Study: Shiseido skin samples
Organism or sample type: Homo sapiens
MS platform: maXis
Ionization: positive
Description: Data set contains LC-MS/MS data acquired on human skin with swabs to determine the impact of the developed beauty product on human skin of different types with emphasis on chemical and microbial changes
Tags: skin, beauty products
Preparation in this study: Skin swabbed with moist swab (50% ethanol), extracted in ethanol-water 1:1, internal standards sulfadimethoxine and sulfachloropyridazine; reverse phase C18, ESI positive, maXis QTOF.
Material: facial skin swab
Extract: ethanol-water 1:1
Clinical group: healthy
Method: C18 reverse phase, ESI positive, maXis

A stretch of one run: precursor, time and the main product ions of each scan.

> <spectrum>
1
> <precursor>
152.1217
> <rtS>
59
135.102 : 100, 117.090 : 44, 134.056 : 15, 136.107 : 14, 107.013 : 12,
111.081 : 10, 101.048 : 3

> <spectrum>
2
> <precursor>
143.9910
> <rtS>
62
84.959 : 100, 115.968 : 62, 127.073 : 56, 85.962 : 49

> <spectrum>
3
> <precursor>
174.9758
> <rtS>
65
174.976 : 100, 125.002 : 73, 138.964 : 66, 156.992 : 35, 120.952 : 29,
158.003 : 27

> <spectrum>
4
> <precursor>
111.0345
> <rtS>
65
87.001 : 100, 109.037 : 95, 99.009 : 88, 78.045 : 79, 88.024 : 79,
91.026 : 71, 100.031 : 63, 99.877 : 11

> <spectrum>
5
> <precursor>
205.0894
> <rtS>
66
188.070 : 100, 189.073 : 15, 146.059 : 12, 159.093 : 10, 118.069 : 6,
147.064 : 5, 188.109 : 2, 187.164 : 2, 187.009 : 2, 186.135 : 2,
146.969 : 2, 132.076 : 2, 187.983 : 2

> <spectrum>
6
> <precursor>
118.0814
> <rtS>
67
118.087 : 100

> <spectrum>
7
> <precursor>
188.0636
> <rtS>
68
146.060 : 100, 144.077 : 52, 170.966 : 45, 143.075 : 41, 130.963 : 40,
106.025 : 29, 116.965 : 27, 91.057 : 26, 157.062 : 25, 177.028 : 7

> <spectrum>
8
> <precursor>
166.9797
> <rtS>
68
125.996 : 100, 84.977 : 86, 151.037 : 76, 88.950 : 73, 130.956 : 63,
158.978 : 53, 75.042 : 38

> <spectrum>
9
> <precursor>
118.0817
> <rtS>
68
118.085 : 100, 118.035 : 41

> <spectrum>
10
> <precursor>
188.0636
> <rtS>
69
146.061 : 100, 176.010 : 82, 145.084 : 76, 170.972 : 69, 118.064 : 58,
152.949 : 40

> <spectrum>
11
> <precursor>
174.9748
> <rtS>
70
174.974 : 100, 156.971 : 17, 151.074 : 16, 148.099 : 15, 157.979 : 12,
150.940 : 11, 158.006 : 10, 115.034 : 9

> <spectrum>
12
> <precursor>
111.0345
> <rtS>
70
98.511 : 100, 99.529 : 59, 90.526 : 42, 107.519 : 39, 91.022 : 38,
79.016 : 29, 77.267 : 7, 99.509 : 5

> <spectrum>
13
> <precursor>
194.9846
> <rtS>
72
176.976 : 100, 138.958 : 43, 84.960 : 41, 159.968 : 40, 176.932 : 34,
136.078 : 34, 183.022 : 31, 135.044 : 29, 177.982 : 25, 176.827 : 12

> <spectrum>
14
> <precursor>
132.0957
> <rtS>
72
86.095 : 100, 97.988 : 41

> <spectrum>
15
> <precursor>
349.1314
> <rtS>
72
246.869 : 100, 339.881 : 91, 294.924 : 85, 315.839 : 83, 205.094 : 80,
271.018 : 80, 347.125 : 70, 312.958 : 61, 287.168 : 58, 327.892 : 54,
331.087 : 53, 189.977 : 50, 288.843 : 30, 329.892 : 22

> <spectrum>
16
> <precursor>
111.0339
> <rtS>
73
97.027 : 100, 87.002 : 61, 92.937 : 34, 100.933 : 13, 107.054 : 8

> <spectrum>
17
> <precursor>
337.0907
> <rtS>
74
322.221 : 100, 250.912 : 46, 251.165 : 46, 84.044 : 42, 319.355 : 34,
292.918 : 18, 245.744 : 16

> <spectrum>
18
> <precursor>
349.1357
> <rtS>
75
252.930 : 100, 341.390 : 95, 144.065 : 91, 303.091 : 87, 267.856 : 85,
272.884 : 65, 285.921 : 58, 254.877 : 44, 193.239 : 21

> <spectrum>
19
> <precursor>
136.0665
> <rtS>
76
95.066 : 100, 131.974 : 82

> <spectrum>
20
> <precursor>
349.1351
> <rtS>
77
101.065 : 100, 211.109 : 89, 317.125 : 82, 265.040 : 81, 216.104 : 77,
219.104 : 75, 235.052 : 72, 307.253 : 60, 244.922 : 54, 330.955 : 47,
290.998 : 41, 278.911 : 11

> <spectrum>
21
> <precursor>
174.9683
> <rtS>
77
114.090 : 100, 158.001 : 95, 110.010 : 94, 138.960 : 93, 157.974 : 75,
130.015 : 73

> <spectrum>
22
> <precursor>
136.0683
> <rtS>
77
136.072 : 100, 95.059 : 6

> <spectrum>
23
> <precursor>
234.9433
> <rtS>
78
188.981 : 100, 198.926 : 89, 181.919 : 85, 185.954 : 77, 217.939 : 47,
219.047 : 11

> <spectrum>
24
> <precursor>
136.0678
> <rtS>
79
95.046 : 100

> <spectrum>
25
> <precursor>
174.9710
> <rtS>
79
174.974 : 100, 165.053 : 37, 133.947 : 28, 95.085 : 24, 135.975 : 22,
158.001 : 20, 144.009 : 5

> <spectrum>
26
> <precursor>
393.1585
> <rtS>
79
370.888 : 100, 374.889 : 96, 366.452 : 91, 339.086 : 60, 356.905 : 60,
320.983 : 53, 300.914 : 50, 331.222 : 50, 369.972 : 50, 365.199 : 49,
372.446 : 43, 255.911 : 43, 361.140 : 43, 318.858 : 31

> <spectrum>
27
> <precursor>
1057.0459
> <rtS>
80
943.994 : 100, 944.062 : 33, 944.983 : 21, 530.872 : 14, 136.069 : 11,
880.618 : 8, 944.272 : 8, 944.128 : 7, 855.938 : 6, 921.994 : 6,
945.996 : 6, 945.045 : 4, 945.971 : 4, 1002.583 : 4

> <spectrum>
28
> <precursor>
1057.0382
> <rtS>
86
943.991 : 100, 944.977 : 15, 760.758 : 10, 922.003 : 8, 606.733 : 7,
136.076 : 7, 154.080 : 6, 741.744 : 6, 943.816 : 6, 237.960 : 5,
944.212 : 5, 804.665 : 5, 876.837 : 5, 946.004 : 4

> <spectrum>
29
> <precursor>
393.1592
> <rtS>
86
136.119 : 100, 282.881 : 92, 300.996 : 85, 125.058 : 82, 391.209 : 70,
283.975 : 66, 299.084 : 53, 362.389 : 50, 367.067 : 49, 329.019 : 45,
357.903 : 41, 390.893 : 34, 355.880 : 33, 228.859 : 17

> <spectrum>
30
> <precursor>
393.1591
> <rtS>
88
149.023 : 100, 360.890 : 69, 315.387 : 61, 279.071 : 48, 391.187 : 44,
376.911 : 39, 230.070 : 33, 303.068 : 30, 336.868 : 30, 390.933 : 26,
356.889 : 14, 377.276 : 11
